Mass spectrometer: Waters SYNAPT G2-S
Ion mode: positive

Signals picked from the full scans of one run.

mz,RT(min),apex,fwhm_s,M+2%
98.512,0.37,3.7e2,20,-
234.884,0.37,3.5e2,9,-
363.864,0.37,3.1e2,10,-
233.966,0.37,3.0e2,10,-
184.885,0.37,2.8e2,9,-
209.927,0.37,2.2e2,16,-
480.850,0.39,3.6e2,35,-
236.907,0.39,3.6e2,4,-
286.893,0.39,3.5e2,19,-
265.899,0.39,3.4e2,10,-
371.160,0.39,3.4e2,19,-
356.908,0.39,3.3e2,15,-
286.924,0.41,8.3e2,14,-
199.181,0.41,7.0e2,8,-
244.936,0.41,6.5e2,7,-
309.944,0.41,3.7e2,15,-
376.853,0.41,3.7e2,6,-
112.006,0.41,3.2e2,16,-
398.836,0.41,2.9e2,11,-
252.946,0.41,2.3e2,6,-
212.918,0.41,1.5e2,7,-
362.886,0.43,4.5e2,16,-
121.028,0.43,3.0e2,5,-
153.998,0.43,2.8e2,44,-
272.916,0.43,2.2e2,5,-
279.909,0.43,1.7e2,9,-
266.911,0.44,4.8e2,31,-
480.845,0.44,4.7e2,13,-
165.007,0.44,2.8e2,6,-
343.880,0.44,2.5e2,5,-
376.819,0.44,2.3e2,9,-
142.974,0.44,2.2e2,7,-
238.979,0.44,1.7e2,9,-
258.944,0.46,8.3e2,27,-
231.895,0.46,4.5e2,6,-
264.899,0.46,3.9e2,21,-
279.090,0.46,3.6e2,11,-
98.971,0.46,3.2e2,13,-
357.148,0.46,2.8e2,7,-
338.887,0.46,2.3e2,13,-
140.952,0.46,2.2e2,12,-
418.880,0.48,7.3e2,19,-
299.168,0.48,3.5e2,7,-
138.992,0.48,2.6e2,6,-
564.809,0.48,1.9e2,9,-
297.876,0.49,3.8e2,15,-
234.944,0.49,3.6e2,12,-
239.162,0.49,2.5e2,13,-
234.913,0.49,2.3e2,13,-
226.965,0.49,2.1e2,6,-
344.877,0.51,7.5e2,10,-
364.910,0.51,4.8e2,12,-
357.842,0.51,4.2e2,8,-
200.972,0.51,3.9e2,12,-
331.194,0.51,2.9e2,24,-
307.858,0.51,2.5e2,9,-
434.855,0.51,2.2e2,16,-
490.847,0.51,1.8e2,11,-
299.163,0.53,2.6e2,10,-
548.830,0.53,1.9e2,9,-
328.200,0.55,5.5e2,4,-
143.959,0.55,4.5e2,9,-
309.937,0.55,4.0e2,10,-
154.942,0.55,4.0e2,14,-
125.963,0.55,3.3e2,17,-
175.091,0.55,2.4e2,9,-
326.922,0.55,1.8e2,10,-
208.988,0.56,3.9e2,14,-
259.966,0.56,3.3e2,21,-
86.018,0.56,3.3e2,29,-
97.028,0.56,2.8e2,8,-
212.017,0.56,2.7e2,27,-
123.965,0.56,2.4e2,8,-
145.992,0.56,2.4e2,19,-
194.117,0.56,2.3e2,9,-
135.003,0.56,2.1e2,14,-
496.823,0.58,3.6e2,14,-
362.870,0.58,2.9e2,11,-
176.970,0.58,2.9e2,24,-
236.923,0.58,2.6e2,8,-
493.350,0.58,2.5e2,10,-
213.145,0.58,2.1e2,17,-
137.987,0.58,2.0e2,15,-
276.957,0.60,3.0e2,9,-
331.847,0.60,2.9e2,12,-
367.840,0.60,2.5e2,5,-
184.885,0.60,2.1e2,13,-
130.018,0.61,3.9e2,22,-
231.892,0.61,3.5e2,17,-
347.901,0.61,2.5e2,17,-
121.028,0.61,2.4e2,4,-
261.901,0.61,2.3e2,20,-
200.938,0.61,1.9e2,8,-
258.953,0.61,1.8e2,6,-
278.037,0.63,2.8e2,31,-
98.512,0.63,2.7e2,13,-
246.862,0.65,6.2e2,12,-
142.967,0.65,5.1e2,8,-
193.979,0.65,2.9e2,11,-
204.932,0.65,2.6e2,8,-
132.978,0.65,2.6e2,12,-
490.808,0.65,2.0e2,20,-
169.978,0.65,2.0e2,17,-
146.032,0.67,3.5e2,12,-
258.924,0.67,2.9e2,24,-
250.953,0.67,2.8e2,7,-
269.922,0.67,2.4e2,23,-
86.964,0.67,2.3e2,9,-
159.014,0.67,2.2e2,6,-
187.987,0.67,2.2e2,7,-
391.283,0.67,1.8e2,12,-
146.981,0.68,5.3e2,19,-
158.928,0.68,3.8e2,15,-
144.043,0.68,2.6e2,7,-
142.977,0.68,1.8e2,7,-
378.859,0.68,1.6e2,6,-
174.991,0.71,1.5e3,45,-
370.881,0.71,3.4e2,26,-
121.040,0.71,2.7e2,11,-
363.196,0.71,2.6e2,14,-
623.503,0.71,2.6e2,8,-
191.143,0.71,2.5e2,15,-
161.970,0.71,2.0e2,9,-
101.950,0.71,1.6e2,10,-
237.885,0.73,5.5e2,8,-
144.999,0.73,4.9e2,32,-
239.885,0.73,3.0e2,14,-
360.852,0.73,2.9e2,5,-
422.857,0.73,2.7e2,17,-
341.214,0.75,9.0e2,34,-
204.027,0.75,4.0e2,15,-
362.873,0.75,3.4e2,12,-
149.023,0.75,2.6e2,5,-
180.975,0.75,2.4e2,7,-
112.956,0.75,2.3e2,65,-
297.919,0.75,2.0e2,8,-
216.914,0.76,3.6e2,8,-
105.954,0.76,3.0e2,21,-
165.008,0.76,2.4e2,14,-
298.877,0.78,5.4e2,21,-
309.938,0.78,4.3e2,40,-
123.965,0.78,3.2e2,14,-
195.956,0.80,5.2e2,18,-
334.911,0.80,4.4e2,8,-
335.164,0.80,4.3e2,78,-
325.920,0.80,3.0e2,14,-
264.960,0.80,2.6e2,16,-
178.131,0.80,2.0e2,12,-
490.801,0.80,1.8e2,9,-
349.180,0.81,5.2e2,36,-
345.207,0.81,3.1e2,29,-
230.958,0.81,3.1e2,7,-
302.905,0.81,2.8e2,20,-
486.868,0.81,2.8e2,19,-
139.983,0.83,4.0e2,13,-
286.921,0.83,3.0e2,20,-
174.984,0.83,2.1e2,7,-
249.970,0.83,1.8e2,4,-
144.025,0.83,1.4e2,17,-
140.997,0.85,3.1e2,9,-
179.107,0.85,2.6e2,23,-
194.117,0.85,1.7e2,12,-
90.948,0.87,5.0e2,17,-
130.967,0.87,4.8e2,10,-
160.973,0.87,3.3e2,16,-
275.884,0.87,3.0e2,7,-
176.972,0.87,2.2e2,25,-
209.952,0.87,2.2e2,9,-
273.891,0.87,1.9e2,10,-
328.202,0.88,4.7e2,12,-
150.015,0.88,2.9e2,35,-
259.964,0.88,2.7e2,13,-
178.991,0.88,1.9e2,12,-
348.901,0.88,1.8e2,8,-
376.820,0.88,1.7e2,12,-
258.947,0.90,5.7e2,11,-
240.879,0.90,3.3e2,7,-
235.169,0.90,3.1e2,26,-
145.931,0.90,2.9e2,9,-
331.842,0.90,2.8e2,11,-
111.984,0.90,2.7e2,36,-
145.990,0.90,2.5e2,11,-
89.071,0.90,2.3e2,16,-
131.930,0.90,2.1e2,6,-
239.882,0.90,1.8e2,9,-
360.852,0.92,4.2e2,9,-
396.880,0.92,3.5e2,14,-
107.951,0.92,2.4e2,15,-
203.054,0.92,2.4e2,9,-
121.027,0.92,2.4e2,9,-
118.968,0.92,2.1e2,10,-
493.350,0.92,2.0e2,17,-
150.013,0.93,2.9e2,9,-
276.955,0.93,2.5e2,6,-
213.147,0.93,2.2e2,12,-
121.008,0.93,2.2e2,8,-
623.501,0.93,2.1e2,10,-
349.180,0.95,6.3e2,8,-
98.513,0.95,3.7e2,12,-
140.953,0.95,2.6e2,10,-
